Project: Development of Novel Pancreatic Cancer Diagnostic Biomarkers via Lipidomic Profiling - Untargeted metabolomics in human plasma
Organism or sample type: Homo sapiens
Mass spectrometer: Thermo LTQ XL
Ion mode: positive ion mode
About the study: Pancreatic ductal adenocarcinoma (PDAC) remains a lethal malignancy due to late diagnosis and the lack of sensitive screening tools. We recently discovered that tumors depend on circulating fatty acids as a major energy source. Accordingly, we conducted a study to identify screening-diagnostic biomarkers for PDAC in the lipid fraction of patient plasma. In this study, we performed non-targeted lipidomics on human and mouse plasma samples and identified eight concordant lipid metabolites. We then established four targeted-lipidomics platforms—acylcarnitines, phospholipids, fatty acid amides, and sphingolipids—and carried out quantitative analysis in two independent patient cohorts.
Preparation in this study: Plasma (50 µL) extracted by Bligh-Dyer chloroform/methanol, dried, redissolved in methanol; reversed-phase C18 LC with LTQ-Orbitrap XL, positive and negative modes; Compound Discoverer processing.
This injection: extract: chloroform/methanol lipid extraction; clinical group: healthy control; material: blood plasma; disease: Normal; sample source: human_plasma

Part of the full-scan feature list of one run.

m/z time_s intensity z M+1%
467.536 1039 6.0e5 - -
466.533 1041 1.8e6 - -
205.085 1044 5.0e5 - -
226.951 1054 2.7e6 - -
83.046 1054 4.8e6 - -
90.976 1054 2.5e6 - -
158.963 1054 2.4e6 - -
143.067 1054 7.1e5 - -
205.074 1062 2.6e7 1 8
145.017 1062 2.0e7 - -
191.022 1062 4.2e6 - -
258.997 1062 2.4e6 - -
274.974 1062 1.4e6 - -
147.050 1062 1.3e6 - -
189.096 1062 3.0e7 - -
129.039 1062 7.1e6 - -
161.065 1062 5.7e6 - -
191.094 1062 4.4e6 - -
177.043 1062 2.3e6 - -
190.097 1064 3.2e6 - -
280.161 1078 5.5e5 - -
121.122 1089 4.8e7 - -
121.091 1092 9.8e5 - -
62.068 1092 6.1e5 - -
121.085 1095 1.1e6 - -
121.090 1104 1.0e6 - -
316.308 1113 6.6e5 - -
121.085 1129 1.2e6 - -
191.022 1135 4.8e5 - -
62.068 1135 5.7e5 - -
191.022 1142 5.3e5 - -
62.068 1147 5.3e5 - -
121.085 1147 1.2e6 - -
62.068 1153 5.6e5 - -
62.068 1166 5.7e5 - -
149.023 1168 6.3e5 - -
143.067 1168 7.5e5 - -
62.068 1170 6.2e5 - -
121.091 1171 1.3e6 - -
121.085 1179 1.1e6 - -
121.092 1180 1.1e6 - -
121.092 1196 1.0e6 - -
